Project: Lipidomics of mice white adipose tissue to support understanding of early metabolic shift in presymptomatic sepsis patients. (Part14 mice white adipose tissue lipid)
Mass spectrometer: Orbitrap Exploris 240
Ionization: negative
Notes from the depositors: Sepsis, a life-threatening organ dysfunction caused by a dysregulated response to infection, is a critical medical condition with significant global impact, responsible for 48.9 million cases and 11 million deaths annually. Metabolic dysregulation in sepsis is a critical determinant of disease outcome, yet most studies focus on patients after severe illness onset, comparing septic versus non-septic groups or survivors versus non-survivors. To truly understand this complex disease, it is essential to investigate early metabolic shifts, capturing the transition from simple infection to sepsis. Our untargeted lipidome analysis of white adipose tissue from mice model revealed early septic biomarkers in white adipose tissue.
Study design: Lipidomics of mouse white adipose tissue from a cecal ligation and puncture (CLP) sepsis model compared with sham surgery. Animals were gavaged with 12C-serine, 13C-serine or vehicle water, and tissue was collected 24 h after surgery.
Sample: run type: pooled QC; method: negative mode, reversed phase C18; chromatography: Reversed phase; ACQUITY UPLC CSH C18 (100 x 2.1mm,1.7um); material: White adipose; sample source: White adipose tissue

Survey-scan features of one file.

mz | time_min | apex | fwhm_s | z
1348.242 | 3.82 | 6.5e5 | 4 | 1
1346.243 | 3.82 | 4.0e5 | 5 | 1
744.047 | 3.83 | 1.5e6 | 5 | 1
814.032 | 3.83 | 7.7e5 | 18 | -
726.123 | 3.83 | 7.2e5 | 10 | -
736.016 | 3.83 | 6.9e5 | 5 | 1
727.122 | 3.83 | 6.4e5 | 6 | 1
870.047 | 3.83 | 5.8e5 | 13 | 1
734.018 | 3.83 | 5.1e5 | 8 | 1
831.043 | 3.83 | 4.3e5 | 11 | 1
816.071 | 3.84 | 3.6e5 | 6 | -
732.066 | 3.87 | 3.4e5 | 5 | -
721.128 | 3.88 | 1.6e6 | 3 | 1
748.146 | 3.88 | 1.0e6 | 4 | 1
505.051 | 3.88 | 8.5e5 | 5 | 1
641.107 | 3.88 | 5.0e5 | 4 | 1
685.151 | 3.88 | 4.7e5 | 4 | 1
667.141 | 3.88 | 4.6e5 | 5 | -
668.141 | 3.88 | 4.0e5 | 4 | 1
821.115 | 3.88 | 3.9e5 | 6 | 1
782.073 | 3.88 | 2.9e5 | 4 | 1
935.107 | 3.88 | 2.9e5 | 7 | 1
797.980 | 3.89 | 3.1e5 | 4 | 1
793.985 | 3.90 | 4.7e5 | 5 | 1
804.013 | 3.92 | 6.4e5 | 6 | 1
705.097 | 3.93 | 3.7e5 | 9 | 1
831.093 | 3.96 | 1.3e6 | 5 | 1
841.987 | 3.96 | 9.0e5 | 4 | 1
783.114 | 3.96 | 7.9e5 | 5 | 1
839.990 | 3.96 | 7.9e5 | 4 | 1
850.017 | 3.96 | 6.7e5 | 4 | 1
719.118 | 3.96 | 4.8e5 | 4 | 1
831.960 | 3.96 | 3.2e5 | 3 | 1
580.181 | 3.99 | 8.1e5 | 4 | 1
570.152 | 3.99 | 6.6e5 | 4 | 1
590.210 | 3.99 | 2.8e5 | 4 | -
669.117 | 4.00 | 4.8e5 | 3 | -
580.071 | 4.00 | 2.9e5 | 4 | -
579.070 | 4.01 | 4.6e5 | 5 | -
1056.331 | 4.01 | 2.9e5 | 5 | 1
447.063 | 4.02 | 9.0e5 | 4 | 1
448.099 | 4.02 | 6.7e5 | 5 | -
242.943 | 4.02 | 4.6e5 | 58 | -
797.126 | 4.02 | 4.0e5 | 5 | 1
219.892 | 4.02 | 3.3e5 | 5 | -
202.079 | 4.04 | 2.4e6 | 7 | 1
444.106 | 4.04 | 2.3e6 | 4 | 1
821.115 | 4.04 | 2.1e6 | 4 | 1
743.138 | 4.04 | 1.5e6 | 4 | -
849.110 | 4.04 | 1.2e6 | 4 | 1
744.138 | 4.04 | 1.2e6 | 4 | 1
203.087 | 4.04 | 9.1e5 | 7 | -
454.134 | 4.04 | 7.9e5 | 3 | -
456.131 | 4.04 | 5.5e5 | 3 | -
383.189 | 4.04 | 5.1e5 | 4 | -
221.889 | 4.04 | 4.0e5 | 5 | -
235.926 | 4.04 | 3.9e5 | 37 | -
412.192 | 4.04 | 3.7e5 | 6 | 1
468.186 | 4.04 | 3.6e5 | 3 | -
402.163 | 4.04 | 3.3e5 | 4 | -
645.101 | 4.04 | 3.2e5 | 4 | 1
297.153 | 4.04 | 3.2e5 | 6 | -
203.074 | 4.04 | 2.8e5 | 5 | -
283.264 | 4.04 | 2.7e5 | 3 | -
663.088 | 4.04 | 2.6e5 | 5 | 1
372.901 | 4.04 | 2.6e5 | 55 | -
713.146 | 4.05 | 4.2e5 | 5 | 1
249.978 | 4.05 | 3.7e5 | 39 | -
711.149 | 4.05 | 3.7e5 | 7 | 1
784.068 | 4.06 | 2.6e6 | 5 | 1
748.146 | 4.06 | 2.5e6 | 5 | 1
725.122 | 4.06 | 1.5e6 | 6 | -
523.060 | 4.06 | 4.3e5 | 5 | 1
774.039 | 4.07 | 2.1e6 | 5 | 1
755.115 | 4.07 | 1.3e6 | 5 | 1
731.154 | 4.09 | 2.6e6 | 5 | 1
922.077 | 4.09 | 7.0e5 | 5 | 1
647.129 | 4.09 | 3.9e5 | 16 | 1
932.106 | 4.09 | 3.8e5 | 5 | 1
646.131 | 4.09 | 3.1e5 | 12 | -
903.152 | 4.09 | 3.0e5 | 5 | 1
419.050 | 4.09 | 2.6e5 | 4 | -
924.075 | 4.10 | 8.2e5 | 5 | 1
947.181 | 4.10 | 5.8e5 | 5 | 1
510.198 | 4.10 | 4.6e5 | 3 | -
535.098 | 4.10 | 3.6e5 | 4 | 1
548.171 | 4.10 | 3.4e5 | 3 | -
935.107 | 4.10 | 3.2e5 | 8 | 1
869.166 | 4.10 | 3.1e5 | 5 | 1
512.194 | 4.10 | 3.0e5 | 3 | -
593.122 | 4.11 | 1.7e6 | 3 | 1
461.116 | 4.11 | 1.7e6 | 5 | 1
445.084 | 4.11 | 1.4e6 | 5 | 1
373.045 | 4.11 | 6.2e5 | 10 | -
470.121 | 4.11 | 6.1e5 | 5 | 1
507.121 | 4.11 | 5.6e5 | 5 | 1
299.027 | 4.11 | 4.6e5 | 4 | -
546.174 | 4.11 | 4.0e5 | 3 | -
611.133 | 4.11 | 4.0e5 | 5 | 1
1082.347 | 4.11 | 3.8e5 | 4 | 1
357.014 | 4.11 | 3.1e5 | 7 | 1
1092.375 | 4.11 | 2.6e5 | 3 | 1
298.047 | 4.12 | 1.5e6 | 4 | -
371.066 | 4.12 | 1.5e6 | 4 | 1
719.149 | 4.12 | 1.4e6 | 5 | 1
224.027 | 4.12 | 1.3e6 | 4 | 1
225.025 | 4.12 | 1.2e6 | 4 | -
669.118 | 4.12 | 1.1e6 | 5 | 1
299.043 | 4.12 | 8.2e5 | 4 | 1
746.167 | 4.12 | 3.7e5 | 4 | 1
723.148 | 4.13 | 5.0e5 | 12 | 1
655.068 | 4.14 | 1.8e6 | 4 | 1
859.111 | 4.14 | 8.1e5 | 5 | 1
731.177 | 4.14 | 7.0e5 | 5 | -
791.124 | 4.14 | 3.2e5 | 4 | 1
1360.277 | 4.14 | 2.7e5 | 4 | 1
519.103 | 4.15 | 2.7e6 | 7 | 1
768.109 | 4.15 | 2.0e6 | 4 | 1
667.194 | 4.15 | 7.8e5 | 5 | 1
834.004 | 4.15 | 7.0e5 | 5 | 1
844.036 | 4.15 | 6.2e5 | 5 | 1
711.161 | 4.15 | 5.1e5 | 5 | 1
781.093 | 4.15 | 4.4e5 | 5 | 1
815.081 | 4.15 | 3.6e5 | 5 | -
706.109 | 4.15 | 2.6e5 | 5 | 1
1290.263 | 4.16 | 5.4e5 | 5 | 1
772.135 | 4.16 | 4.7e5 | 5 | 1
1300.292 | 4.16 | 4.7e5 | 4 | 1
782.160 | 4.16 | 2.8e5 | 5 | -
800.034 | 4.16 | 2.8e5 | 5 | 1
752.047 | 4.18 | 1.8e6 | 5 | 1
740.020 | 4.18 | 1.4e6 | 5 | 1
738.022 | 4.18 | 1.2e6 | 5 | 1
645.130 | 4.18 | 5.6e5 | 11 | -
783.161 | 4.18 | 2.7e5 | 5 | 1
803.104 | 4.19 | 2.4e6 | 4 | 1
713.147 | 4.19 | 6.9e5 | 4 | 1
754.080 | 4.19 | 5.8e5 | 6 | 1
807.103 | 4.19 | 3.5e5 | 3 | -
744.048 | 4.20 | 1.4e6 | 6 | 1
734.019 | 4.20 | 8.8e5 | 7 | 1
726.122 | 4.20 | 6.8e5 | 7 | 1
654.302 | 4.22 | 2.8e5 | 5 | 1
221.842 | 4.23 | 3.1e5 | 16 | -
873.162 | 4.24 | 3.5e5 | 5 | 1
804.014 | 4.24 | 3.1e5 | 10 | 1
669.120 | 4.25 | 7.2e5 | 9 | -
579.070 | 4.25 | 5.1e5 | 5 | -
670.121 | 4.25 | 5.0e5 | 8 | -
846.010 | 4.25 | 4.3e5 | 3 | 1
894.063 | 4.25 | 3.9e5 | 4 | 1
671.120 | 4.25 | 3.6e5 | 3 | 1
688.434 | 4.25 | 3.1e5 | 5 | 1
828.094 | 4.26 | 1.8e6 | 5 | 1
297.047 | 4.26 | 1.7e6 | 5 | -
719.149 | 4.26 | 7.2e5 | 4 | 1
371.066 | 4.26 | 5.5e5 | 5 | 1
298.047 | 4.26 | 3.4e5 | 5 | -
224.027 | 4.26 | 3.2e5 | 5 | -
746.167 | 4.26 | 2.6e5 | 3 | 1
595.101 | 4.27 | 7.0e5 | 6 | 1
731.158 | 4.27 | 2.6e5 | 4 | -
207.837 | 4.28 | 3.6e5 | 21 | -
816.081 | 4.30 | 7.6e5 | 5 | 1
219.845 | 4.30 | 5.2e5 | 14 | -
834.005 | 4.31 | 1.7e6 | 4 | 1
844.035 | 4.31 | 1.0e6 | 4 | 1
815.081 | 4.31 | 9.0e5 | 5 | -
859.113 | 4.31 | 5.8e5 | 5 | 1
781.094 | 4.31 | 5.1e5 | 3 | 1
785.090 | 4.31 | 3.3e5 | 9 | 1
655.067 | 4.32 | 7.5e5 | 5 | 1
716.126 | 4.33 | 3.1e5 | 6 | -
580.071 | 4.34 | 3.1e5 | 5 | -
799.126 | 4.35 | 2.5e6 | 7 | -
798.127 | 4.35 | 1.6e6 | 9 | -
928.033 | 4.35 | 9.6e5 | 6 | 1
792.142 | 4.35 | 8.8e5 | 8 | 1
890.009 | 4.35 | 6.6e5 | 12 | -
856.031 | 4.35 | 3.7e5 | 12 | 1
976.023 | 4.35 | 3.0e5 | 6 | -
849.110 | 4.36 | 1.3e6 | 5 | 1
731.066 | 4.36 | 1.2e6 | 5 | 1
934.066 | 4.36 | 1.1e6 | 6 | 1
909.970 | 4.36 | 3.3e5 | 7 | -
461.116 | 4.37 | 1.1e6 | 6 | 1
779.115 | 4.37 | 6.3e5 | 7 | 1
930.055 | 4.37 | 4.5e5 | 9 | 1
787.147 | 4.37 | 3.2e5 | 9 | 1
975.967 | 4.37 | 3.1e5 | 6 | -
903.979 | 4.38 | 1.2e6 | 8 | 1
940.088 | 4.38 | 8.7e5 | 6 | 1
938.091 | 4.38 | 7.4e5 | 7 | 1
507.121 | 4.38 | 5.5e5 | 8 | -
871.007 | 4.38 | 4.9e5 | 7 | 1
930.062 | 4.38 | 4.8e5 | 4 | 1
948.118 | 4.38 | 4.2e5 | 6 | 1
869.009 | 4.38 | 4.1e5 | 8 | 1
879.040 | 4.38 | 3.3e5 | 8 | 1
431.032 | 4.38 | 2.9e5 | 7 | -
905.977 | 4.39 | 1.7e6 | 8 | 1
912.012 | 4.39 | 4.5e5 | 6 | 1
974.023 | 4.39 | 3.1e5 | 6 | 1
761.148 | 4.40 | 5.5e5 | 9 | 1
1487.286 | 4.40 | 4.3e5 | 3 | 1
821.119 | 4.40 | 3.4e5 | 7 | -
797.126 | 4.41 | 2.7e6 | 10 | -
202.079 | 4.41 | 2.4e6 | 10 | 1
800.127 | 4.41 | 1.3e6 | 7 | -
886.013 | 4.41 | 1.2e6 | 12 | 1
653.088 | 4.41 | 9.2e5 | 7 | 1
203.087 | 4.41 | 8.5e5 | 10 | -
721.146 | 4.41 | 4.4e5 | 5 | -
802.129 | 4.41 | 4.1e5 | 8 | -
745.049 | 4.41 | 3.7e5 | 7 | -
822.119 | 4.41 | 3.6e5 | 6 | 1
879.195 | 4.41 | 3.5e5 | 5 | 1
599.060 | 4.41 | 2.9e5 | 9 | 1
873.044 | 4.41 | 2.6e5 | 6 | 1
815.141 | 4.41 | 2.6e5 | 6 | -
717.104 | 4.43 | 2.1e6 | 5 | 1
888.011 | 4.43 | 1.4e6 | 12 | 1
824.146 | 4.43 | 1.2e6 | 10 | 1
828.094 | 4.43 | 1.1e6 | 10 | 1
1338.267 | 4.43 | 6.7e5 | 3 | 1
1337.266 | 4.43 | 4.8e5 | 3 | -
581.048 | 4.43 | 4.7e5 | 8 | 1
1248.218 | 4.43 | 3.8e5 | 3 | 1
891.009 | 4.43 | 3.6e5 | 12 | 1
823.064 | 4.43 | 3.3e5 | 6 | -
859.071 | 4.43 | 3.2e5 | 5 | -
896.040 | 4.43 | 2.8e5 | 22 | 1
203.074 | 4.43 | 2.7e5 | 10 | -
297.047 | 4.44 | 1.9e6 | 6 | 1
371.066 | 4.44 | 1.0e6 | 7 | 1
812.033 | 4.44 | 7.4e5 | 10 | -
722.050 | 4.44 | 6.9e5 | 5 | 1
719.148 | 4.44 | 5.9e5 | 8 | -
834.035 | 4.44 | 5.7e5 | 6 | 1
373.045 | 4.44 | 5.4e5 | 5 | -
858.071 | 4.44 | 3.0e5 | 10 | -
639.127 | 4.45 | 2.3e6 | 5 | 1
593.122 | 4.45 | 2.3e6 | 5 | 1
1025.161 | 4.45 | 1.2e6 | 4 | 1
521.082 | 4.45 | 9.0e5 | 5 | 1
1116.211 | 4.45 | 8.7e5 | 4 | 1
824.004 | 4.45 | 8.0e5 | 7 | 1
1115.211 | 4.45 | 6.4e5 | 3 | -
567.088 | 4.45 | 5.3e5 | 5 | 1
1332.174 | 4.45 | 5.1e5 | 3 | 1
299.026 | 4.45 | 4.5e5 | 7 | -
769.148 | 4.45 | 4.4e5 | 6 | 1
772.025 | 4.45 | 3.9e5 | 6 | 1
739.052 | 4.45 | 3.7e5 | 5 | 1
731.024 | 4.45 | 2.9e5 | 5 | 1
778.013 | 4.46 | 1.1e6 | 7 | 1
683.135 | 4.46 | 7.3e5 | 5 | 1
815.973 | 4.46 | 5.6e5 | 7 | 1
780.045 | 4.46 | 5.0e5 | 6 | 1
565.090 | 4.46 | 2.8e5 | 5 | 1
654.302 | 4.47 | 2.0e6 | 4 | 1
953.122 | 4.47 | 1.9e6 | 5 | 1
755.961 | 4.47 | 1.8e6 | 6 | 1
727.102 | 4.47 | 1.6e6 | 6 | 1
753.963 | 4.47 | 1.4e6 | 6 | 1
788.075 | 4.47 | 1.2e6 | 7 | 1
798.100 | 4.47 | 7.1e5 | 3 | -
813.974 | 4.47 | 4.1e5 | 6 | 1
779.048 | 4.47 | 3.1e5 | 5 | -
729.024 | 4.47 | 3.1e5 | 5 | -
761.996 | 4.48 | 4.5e5 | 5 | 1
720.991 | 4.48 | 2.7e5 | 5 | -
695.130 | 4.49 | 7.3e5 | 5 | 1
714.054 | 4.49 | 5.2e5 | 5 | 1
799.142 | 4.50 | 1.4e6 | 6 | 1
704.026 | 4.50 | 4.3e5 | 6 | 1
802.142 | 4.50 | 3.5e5 | 5 | -
564.344 | 4.51 | 1.4e6 | 5 | 1
346.177 | 4.51 | 3.6e5 | 5 | -
256.955 | 4.54 | 3.5e5 | 14 | -
935.111 | 4.54 | 2.6e5 | 9 | -
664.435 | 4.55 | 3.3e5 | 5 | 1
609.154 | 4.56 | 2.7e5 | 5 | 1
519.103 | 4.57 | 2.2e6 | 7 | 1
789.144 | 4.57 | 1.4e6 | 4 | 1
715.125 | 4.57 | 3.8e5 | 6 | -
798.098 | 4.57 | 2.8e5 | 4 | 1
669.120 | 4.58 | 1.5e6 | 12 | 1
215.868 | 4.58 | 3.3e5 | 12 | -
795.146 | 4.59 | 4.1e5 | 7 | -
736.016 | 4.60 | 5.2e5 | 7 | 1
744.047 | 4.61 | 9.8e5 | 8 | 1
671.121 | 4.61 | 4.7e5 | 6 | -
734.018 | 4.61 | 4.5e5 | 7 | 1
754.076 | 4.61 | 4.5e5 | 8 | -
886.025 | 4.61 | 3.0e5 | 4 | -
797.143 | 4.61 | 3.0e5 | 6 | 1
848.058 | 4.62 | 2.3e6 | 7 | 1
725.121 | 4.62 | 5.9e5 | 8 | 1
207.837 | 4.62 | 3.9e5 | 14 | -
822.166 | 4.62 | 2.7e5 | 8 | 1
858.087 | 4.63 | 2.5e6 | 6 | 1
579.070 | 4.63 | 1.3e6 | 11 | 1
829.134 | 4.63 | 1.1e6 | 7 | 1
796.147 | 4.63 | 2.8e5 | 7 | -
221.842 | 4.64 | 4.3e5 | 13 | -
686.476 | 4.64 | 3.2e5 | 6 | 1
206.973 | 4.66 | 1.8e6 | 14 | -
205.840 | 4.66 | 3.7e5 | 13 | -
833.112 | 4.66 | 2.7e5 | 7 | -
219.845 | 4.67 | 6.0e5 | 13 | -
210.950 | 4.67 | 4.1e5 | 13 | -
877.141 | 4.67 | 3.8e5 | 3 | -
758.497 | 4.68 | 1.5e6 | 6 | 1
695.129 | 4.69 | 5.6e5 | 3 | 1
714.054 | 4.69 | 4.8e5 | 2 | 1
704.026 | 4.69 | 4.1e5 | 2 | 1
910.005 | 4.69 | 3.4e5 | 3 | 1
897.081 | 4.70 | 7.1e5 | 3 | -
935.109 | 4.70 | 2.9e5 | 4 | 1
791.144 | 4.71 | 7.3e5 | 3 | -
906.114 | 4.71 | 4.2e5 | 3 | -
952.095 | 4.71 | 3.4e5 | 3 | -
880.061 | 4.71 | 3.1e5 | 3 | -
735.529 | 4.71 | 2.8e5 | 5 | 1
743.138 | 4.72 | 1.9e6 | 7 | -
671.098 | 4.72 | 1.5e6 | 6 | 1
872.184 | 4.72 | 2.8e5 | 3 | -
847.087 | 4.73 | 4.7e5 | 9 | -
905.061 | 4.73 | 4.7e5 | 12 | -
887.116 | 4.73 | 3.4e5 | 3 | -
690.450 | 4.74 | 2.1e6 | 5 | 1
821.116 | 4.74 | 1.2e6 | 4 | 1
918.032 | 4.74 | 8.3e5 | 10 | 1
227.022 | 4.74 | 6.9e5 | 5 | -
838.175 | 4.74 | 6.0e5 | 6 | -
440.889 | 4.74 | 4.5e5 | 8 | -
288.937 | 4.74 | 4.4e5 | 8 | -
849.085 | 4.74 | 4.0e5 | 7 | -
820.186 | 4.75 | 2.1e6 | 9 | -
920.030 | 4.75 | 1.2e6 | 14 | 1
243.053 | 4.75 | 1.2e6 | 5 | -
857.115 | 4.75 | 1.0e6 | 5 | 1
804.070 | 4.75 | 6.9e5 | 4 | -
200.802 | 4.75 | 6.4e5 | 5 | -
907.060 | 4.75 | 6.0e5 | 7 | -
201.052 | 4.75 | 5.1e5 | 5 | -
970.100 | 4.75 | 3.9e5 | 9 | -
821.185 | 4.77 | 1.8e6 | 9 | 1
828.196 | 4.77 | 1.5e6 | 5 | -
804.276 | 4.77 | 1.4e6 | 3 | -
203.074 | 4.77 | 1.3e6 | 5 | -
783.187 | 4.77 | 1.2e6 | 5 | 1
581.140 | 4.77 | 1.2e6 | 5 | 1
730.177 | 4.77 | 9.1e5 | 12 | -
804.323 | 4.77 | 7.2e5 | 4 | -
505.123 | 4.77 | 6.3e5 | 7 | -
953.120 | 4.77 | 6.1e5 | 7 | -
923.140 | 4.77 | 6.1e5 | 6 | -
942.068 | 4.77 | 5.7e5 | 13 | -
848.208 | 4.77 | 5.7e5 | 5 | -
200.797 | 4.77 | 5.6e5 | 5 | -
944.065 | 4.77 | 5.5e5 | 12 | -
871.184 | 4.77 | 5.5e5 | 9 | -
847.205 | 4.77 | 5.5e5 | 5 | -
201.301 | 4.77 | 4.7e5 | 5 | -
848.087 | 4.77 | 3.6e5 | 8 | -
391.091 | 4.77 | 3.5e5 | 6 | -
909.076 | 4.78 | 1.2e6 | 5 | 1
837.176 | 4.78 | 7.7e5 | 7 | -
201.071 | 4.78 | 7.7e5 | 6 | -
912.077 | 4.78 | 6.4e5 | 3 | -
839.173 | 4.78 | 5.8e5 | 7 | -
840.172 | 4.78 | 5.5e5 | 3 | -
886.115 | 4.78 | 5.4e5 | 7 | -
888.051 | 4.79 | 9.5e5 | 15 | -
507.121 | 4.79 | 8.4e5 | 7 | 1
955.122 | 4.79 | 5.9e5 | 7 | -
999.125 | 4.79 | 4.1e5 | 4 | -
888.116 | 4.80 | 5.9e5 | 3 | -
971.099 | 4.80 | 4.1e5 | 3 | -
759.151 | 4.81 | 9.9e5 | 3 | 1
670.120 | 4.81 | 5.8e5 | 4 | -
580.071 | 4.81 | 4.7e5 | 4 | -
656.159 | 4.81 | 2.6e5 | 3 | -
654.302 | 4.82 | 1.2e6 | 5 | 1
713.146 | 4.82 | 1.1e6 | 3 | 1
897.081 | 4.82 | 9.1e5 | 8 | -
887.118 | 4.82 | 5.3e5 | 3 | -
952.094 | 4.82 | 4.2e5 | 5 | -
847.160 | 4.82 | 3.0e5 | 4 | -
542.442 | 4.84 | 3.5e5 | 4 | -
880.057 | 4.84 | 3.2e5 | 11 | -
715.124 | 4.84 | 3.1e5 | 5 | -
746.119 | 4.84 | 2.9e5 | 3 | -
893.154 | 4.85 | 1.4e6 | 5 | 1
940.160 | 4.85 | 4.5e5 | 5 | 1
939.161 | 4.85 | 4.3e5 | 5 | -
945.068 | 4.85 | 2.8e5 | 5 | 1
590.419 | 4.85 | 2.8e5 | 4 | -
